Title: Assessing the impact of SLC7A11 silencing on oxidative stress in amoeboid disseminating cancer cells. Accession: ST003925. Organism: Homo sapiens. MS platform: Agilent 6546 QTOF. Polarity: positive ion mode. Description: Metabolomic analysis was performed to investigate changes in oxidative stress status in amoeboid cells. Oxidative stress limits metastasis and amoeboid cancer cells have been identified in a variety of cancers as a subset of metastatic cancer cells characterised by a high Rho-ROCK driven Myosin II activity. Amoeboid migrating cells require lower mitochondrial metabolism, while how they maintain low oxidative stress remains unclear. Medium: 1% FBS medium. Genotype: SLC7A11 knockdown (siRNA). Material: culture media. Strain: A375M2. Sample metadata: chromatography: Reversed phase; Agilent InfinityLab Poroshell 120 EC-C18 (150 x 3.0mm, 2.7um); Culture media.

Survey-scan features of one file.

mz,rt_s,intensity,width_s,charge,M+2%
710.186,868,4.0e4,7,1,-
645.209,868,3.9e4,5,2,-
323.590,868,2.8e4,7,2,-
481.164,868,2.0e4,7,1,-
643.262,868,1.9e4,6,1,-
694.210,868,1.2e4,6,1,-
315.601,868,1.1e4,7,-,-
637.220,868,8.5e3,5,2,-
1289.420,868,7.9e3,4,1,-
716.202,868,6.9e3,6,-,-
522.163,868,6.8e3,5,-,-
846.158,868,6.6e3,5,-,-
248.139,869,3.4e4,6,1,-
183.115,869,3.0e4,6,-,-
619.295,869,2.4e4,6,1,-
257.150,869,2.4e4,6,-,-
132.093,869,1.9e4,6,-,-
320.135,869,1.3e4,7,-,-
337.116,869,9.3e3,6,-,-
432.113,869,8.6e3,7,-,-
336.113,869,6.6e3,5,-,-
316.110,872,9.8e3,4,-,-
539.146,875,4.0e4,6,1,13
501.190,875,1.8e4,6,1,-
196.905,875,1.5e4,161,-,-
1023.354,875,1.3e4,4,1,-
212.115,880,8.3e3,5,-,-
345.082,882,8.9e3,10,-,-
320.253,883,3.4e4,5,1,-
147.078,883,1.6e4,5,-,-
336.248,884,1.6e4,6,-,-
191.103,884,7.6e3,4,-,-
118.919,888,1.2e4,146,-,-
557.211,889,1.0e4,7,-,-
236.896,889,7.2e3,32,-,-
274.270,891,2.9e4,5,1,-
214.915,891,2.0e4,176,-,-
257.132,892,4.6e4,8,1,-
213.143,892,1.8e4,7,-,-
453.204,892,1.4e4,7,-,-
313.353,892,1.0e4,10,-,-
555.198,893,4.5e4,6,1,-
338.337,893,3.1e4,7,1,-
377.345,893,1.8e4,6,-,-
240.229,893,7.8e3,6,-,-
301.281,893,7.6e3,5,-,-
340.277,895,1.0e4,6,-,-
608.225,895,7.9e3,7,1,-
318.296,896,1.9e4,6,-,-
877.527,896,7.9e3,6,-,-
230.244,896,7.6e3,4,-,-
501.191,897,3.6e4,7,1,-
1037.571,897,1.4e4,7,1,31
1053.566,897,8.5e3,6,1,-
362.321,900,6.8e3,7,-,-
709.187,903,6.4e3,18,-,-
773.264,904,1.5e4,6,1,-
249.218,905,2.4e4,14,1,-
505.328,905,1.6e4,15,1,-
501.191,906,4.0e4,9,1,-
270.072,906,1.5e4,11,-,-
585.142,906,1.2e4,10,1,-
343.291,906,9.8e3,7,-,-
365.272,907,2.5e4,6,1,-
399.193,907,1.6e4,19,1,-
240.229,907,1.0e4,6,-,-
353.225,908,1.2e4,9,-,-
539.146,911,3.6e4,7,1,-
1039.330,911,1.9e4,5,1,28
1037.570,911,1.6e4,7,1,34
388.132,911,6.4e3,4,-,-
1053.566,912,8.3e3,6,1,-
451.224,915,7.6e3,7,-,-
353.384,917,9.2e3,7,-,-
236.897,917,7.8e3,108,-,-
466.235,920,1.5e4,6,1,-
789.238,920,1.3e4,7,1,-
250.174,920,1.3e4,11,-,-
733.273,921,2.6e4,6,1,-
397.178,921,1.3e4,13,1,-
649.271,921,8.3e3,6,-,-
386.112,921,8.2e3,6,-,-
751.282,921,7.7e3,6,1,-
835.234,921,7.6e3,6,-,-
650.224,922,5.1e4,7,-,-
1273.449,922,1.6e4,5,1,-
471.213,922,8.7e3,20,-,-
441.204,922,8.7e3,7,-,-
261.221,925,2.2e4,5,-,-
458.341,927,7.0e3,5,-,-
279.090,927,6.7e3,6,-,-
301.071,928,1.7e4,6,1,-
771.248,928,7.6e3,5,-,-
320.200,929,8.7e3,8,-,-
435.149,930,2.7e4,10,1,-
684.155,931,1.8e4,9,1,-
638.150,931,8.9e3,8,1,-
426.159,931,7.2e3,5,-,-
710.188,937,9.4e3,12,1,-
626.238,938,4.9e4,11,1,10
649.272,938,4.1e4,6,-,-
214.250,938,2.3e4,8,1,-
1289.422,938,1.5e4,5,1,40
1289.444,938,1.0e4,6,-,-
1277.454,938,6.8e3,6,-,-
1162.619,939,3.6e4,13,1,31
1178.612,939,2.2e4,9,1,30
1078.301,940,1.5e4,6,1,29
367.132,940,7.4e3,7,-,-
431.089,941,4.6e4,6,1,-
472.297,941,3.3e4,6,1,-
453.071,941,1.7e4,6,1,-
414.295,941,1.4e4,7,1,-
432.306,941,1.3e4,6,1,-
523.174,943,3.4e4,10,1,-
230.245,943,1.8e4,6,-,-
1148.404,943,1.5e4,6,1,24
501.190,943,1.1e4,6,-,-
381.184,944,2.5e4,8,1,-
539.147,944,1.4e4,6,1,-
332.596,944,1.3e4,12,-,-
228.265,946,7.6e3,6,-,-
387.318,947,8.0e3,5,-,-
387.136,948,8.1e3,8,-,-
207.029,949,8.2e3,5,-,-
273.088,950,3.3e4,6,1,-
435.230,952,9.8e3,6,-,-
611.239,954,2.1e4,7,1,-
789.241,954,1.0e4,7,1,-
409.175,954,8.2e3,7,-,-
467.153,956,3.4e4,6,1,-
272.255,958,1.4e4,8,1,-
102.090,958,8.3e3,8,-,-
158.152,959,3.3e4,7,1,-
294.237,959,1.1e4,8,-,-
342.369,960,6.6e3,5,-,-
389.178,960,6.4e3,7,-,-
1273.452,961,2.0e4,6,1,30
1178.612,961,1.2e4,12,1,41
402.316,961,7.7e3,5,-,-
363.293,961,6.6e3,6,-,-
1162.620,962,3.1e4,14,1,26
563.370,962,1.3e4,15,1,-
341.385,962,1.3e4,18,1,-
666.196,962,1.1e4,16,-,-
649.625,962,8.7e3,144,-,-
306.174,962,7.1e3,18,-,-
472.298,963,7.6e3,6,-,-
299.016,963,6.6e3,7,-,-
273.106,964,1.8e4,8,-,-
225.146,965,5.0e4,8,1,-
247.128,965,3.0e4,7,1,-
326.374,965,1.6e4,10,-,-
327.377,965,7.3e3,10,-,-
277.249,966,2.1e4,20,-,-
626.239,969,1.3e4,11,1,-
751.285,969,7.7e3,6,1,-
791.244,970,8.8e3,14,-,-
665.197,971,2.5e4,15,-,-
555.381,971,7.8e3,32,-,-
353.199,971,7.7e3,7,-,-
538.247,973,9.3e3,8,1,-
455.220,975,1.3e4,9,1,-
271.185,975,1.2e4,9,-,-
486.162,975,7.8e3,7,-,-
342.369,976,8.3e3,6,-,-
555.372,976,7.5e3,6,-,-
789.241,977,5.1e4,13,1,-
1287.666,978,1.2e4,14,1,36
680.191,978,6.8e3,7,-,-
353.226,980,9.7e3,11,1,-
340.354,980,8.7e3,6,-,-
329.313,981,7.1e3,8,-,-
265.102,982,1.7e4,7,1,-
277.177,983,2.0e4,7,1,-
333.134,983,8.7e3,6,-,-
309.127,984,3.2e4,6,1,-
339.151,984,2.1e4,7,1,-
262.141,984,8.0e3,8,-,-
253.261,987,3.6e4,7,1,-
337.122,989,2.3e4,14,1,-
555.365,989,1.0e4,11,-,-
309.128,994,2.8e4,7,-,-
555.375,994,1.1e4,33,-,-
419.236,995,1.0e4,7,1,-
409.143,995,6.5e3,16,-,-
342.370,996,9.9e3,5,-,-
340.354,997,1.4e4,6,1,-
1162.621,998,1.0e4,11,1,47
489.298,998,7.3e3,13,-,-
664.194,999,2.1e4,8,1,15
626.239,999,1.2e4,9,1,-
769.296,1000,2.7e4,9,1,16
524.366,1000,7.6e3,41,1,-
790.250,1001,7.7e3,7,-,-
372.117,1002,8.9e3,6,-,-
555.385,1003,1.0e4,24,-,-
299.181,1004,1.0e4,7,-,-
519.251,1005,9.2e3,7,-,-
775.277,1005,7.7e3,6,-,-
